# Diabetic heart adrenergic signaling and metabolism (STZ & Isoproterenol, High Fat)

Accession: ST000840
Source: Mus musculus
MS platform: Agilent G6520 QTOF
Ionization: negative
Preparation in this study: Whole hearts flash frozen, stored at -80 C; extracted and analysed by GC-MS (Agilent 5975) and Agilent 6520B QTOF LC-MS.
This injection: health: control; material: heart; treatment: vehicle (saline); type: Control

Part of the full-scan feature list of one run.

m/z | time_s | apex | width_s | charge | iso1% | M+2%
646.595 | 329 | 7.9e2 | 122 | 1 | 38 | -
761.556 | 331 | 1.9e3 | 31 | - | - | -
168.014 | 331 | 1.2e3 | 93 | - | - | -
833.604 | 331 | 7.9e2 | 18 | - | - | -
962.620 | 332 | 1.5e3 | 33 | - | - | -
169.119 | 332 | 1.2e3 | 13 | - | - | -
269.229 | 333 | 9.0e2 | 17 | - | - | -
108.017 | 334 | 1.2e3 | 28 | - | - | -
777.523 | 334 | 1.1e3 | 8 | - | - | -
1072.611 | 335 | 3.9e3 | 39 | 1 | 61 | -
327.022 | 335 | 1.7e3 | 42 | - | - | -
1121.996 | 335 | 8.7e2 | 123 | - | - | -
292.163 | 336 | 2.1e3 | 38 | - | - | -
407.147 | 336 | 1.2e3 | 66 | - | - | -
391.279 | 336 | 9.0e2 | 75 | - | - | -
154.943 | 336 | 8.0e2 | 20 | - | - | -
115.057 | 336 | 8.0e2 | 29 | - | - | -
211.997 | 337 | 3.0e3 | 11 | 1 | 14 | -
269.073 | 337 | 2.7e3 | 35 | - | - | -
271.094 | 337 | 1.3e3 | 9 | - | - | -
269.076 | 338 | 2.3e3 | 17 | - | - | -
762.556 | 338 | 1.1e3 | 25 | - | - | -
278.214 | 338 | 8.1e2 | 21 | - | - | -
304.045 | 339 | 1.2e3 | 31 | - | - | -
465.147 | 339 | 1.1e3 | 6 | - | - | -
832.597 | 339 | 1.0e3 | 18 | - | - | -
800.523 | 339 | 8.2e2 | 47 | 1 | 57 | -
846.602 | 339 | 8.0e2 | 42 | - | - | -
315.245 | 340 | 2.0e3 | 27 | - | - | -
368.354 | 340 | 1.4e3 | 9 | - | - | -
658.559 | 341 | 7.9e2 | 27 | - | - | -
146.004 | 342 | 1.4e3 | 10 | - | - | -
136.030 | 342 | 1.3e3 | 44 | - | - | -
1130.569 | 342 | 8.5e2 | 26 | - | - | -
161.041 | 343 | 1.3e3 | 80 | - | - | -
429.361 | 343 | 1.0e3 | 19 | - | - | -
271.097 | 344 | 1.5e3 | 10 | - | - | -
777.507 | 344 | 1.1e3 | 15 | 1 | 72 | -
769.514 | 344 | 8.3e2 | 8 | - | - | -
937.990 | 344 | 7.9e2 | 9 | - | - | -
488.123 | 344 | 7.8e2 | 21 | - | - | -
241.210 | 345 | 1.1e3 | 11 | - | - | -
217.026 | 345 | 9.9e2 | 24 | - | - | -
171.127 | 345 | 9.5e2 | 6 | - | - | -
486.127 | 346 | 2.2e3 | 29 | - | - | -
198.065 | 346 | 1.8e3 | 19 | - | - | -
349.117 | 346 | 1.2e3 | 37 | - | - | -
466.146 | 346 | 1.1e3 | 26 | - | - | -
719.450 | 347 | 3.1e3 | 39 | - | - | -
285.093 | 347 | 3.0e3 | 155 | - | - | -
488.238 | 347 | 2.0e3 | 43 | - | - | -
1112.962 | 347 | 1.1e3 | 195 | - | - | -
1001.613 | 347 | 1.0e3 | 42 | - | - | -
381.091 | 348 | 8.9e2 | 45 | - | - | -
835.516 | 348 | 8.8e2 | 40 | - | - | -
167.104 | 348 | 8.5e2 | 25 | - | - | -
1108.591 | 348 | 7.9e2 | 35 | - | - | -
804.533 | 349 | 3.9e3 | 52 | - | - | -
313.231 | 349 | 3.3e3 | 30 | - | - | -
429.365 | 349 | 9.5e2 | 16 | 1 | 37 | -
872.498 | 349 | 9.0e2 | 21 | - | - | -
616.462 | 349 | 8.7e2 | 17 | - | - | -
845.517 | 349 | 8.3e2 | 16 | - | - | -
822.548 | 349 | 7.8e2 | 6 | - | - | -
173.113 | 350 | 1.5e3 | 20 | - | - | -
289.050 | 350 | 1.5e3 | 16 | - | - | -
625.248 | 350 | 7.7e2 | 29 | - | - | -
751.445 | 351 | 2.8e3 | 41 | - | - | -
761.546 | 351 | 2.0e3 | 32 | - | - | -
464.145 | 351 | 1.8e3 | 29 | - | - | -
720.454 | 351 | 1.4e3 | 45 | - | - | -
805.532 | 352 | 2.3e3 | 54 | - | - | -
254.069 | 352 | 1.7e3 | 33 | - | - | -
271.094 | 352 | 1.5e3 | 144 | - | - | -
490.236 | 352 | 1.0e3 | 35 | - | - | -
217.024 | 352 | 8.8e2 | 8 | - | - | -
901.507 | 352 | 8.3e2 | 22 | - | - | -
727.532 | 352 | 8.1e2 | 9 | 1 | 54 | -
892.562 | 353 | 2.8e3 | 55 | - | - | -
891.575 | 354 | 3.4e3 | 49 | - | - | -
906.566 | 354 | 2.1e3 | 28 | - | - | -
403.349 | 354 | 1.2e3 | 48 | - | - | -
465.144 | 354 | 1.2e3 | 18 | - | - | -
761.530 | 355 | 1.7e3 | 34 | - | - | -
778.484 | 355 | 9.2e2 | 11 | - | - | -
87.006 | 355 | 8.7e2 | 5 | - | - | -
834.511 | 356 | 1.3e3 | 51 | - | - | -
938.974 | 356 | 8.9e2 | 62 | - | - | -
239.070 | 357 | 2.2e3 | 69 | - | - | -
647.230 | 357 | 8.8e2 | 32 | - | - | -
722.487 | 357 | 7.8e2 | 13 | - | - | -
198.067 | 358 | 2.7e3 | 51 | - | - | -
907.549 | 358 | 1.6e3 | 33 | 1 | 46 | -
797.517 | 358 | 1.5e3 | 44 | - | - | -
862.526 | 358 | 8.7e2 | 40 | - | - | -
810.496 | 358 | 8.7e2 | 77 | - | - | -
217.026 | 359 | 9.6e2 | 12 | - | - | -
666.590 | 359 | 8.5e2 | 52 | - | - | -
846.601 | 360 | 1.0e3 | 8 | - | - | -
241.204 | 360 | 8.2e2 | 9 | - | - | -
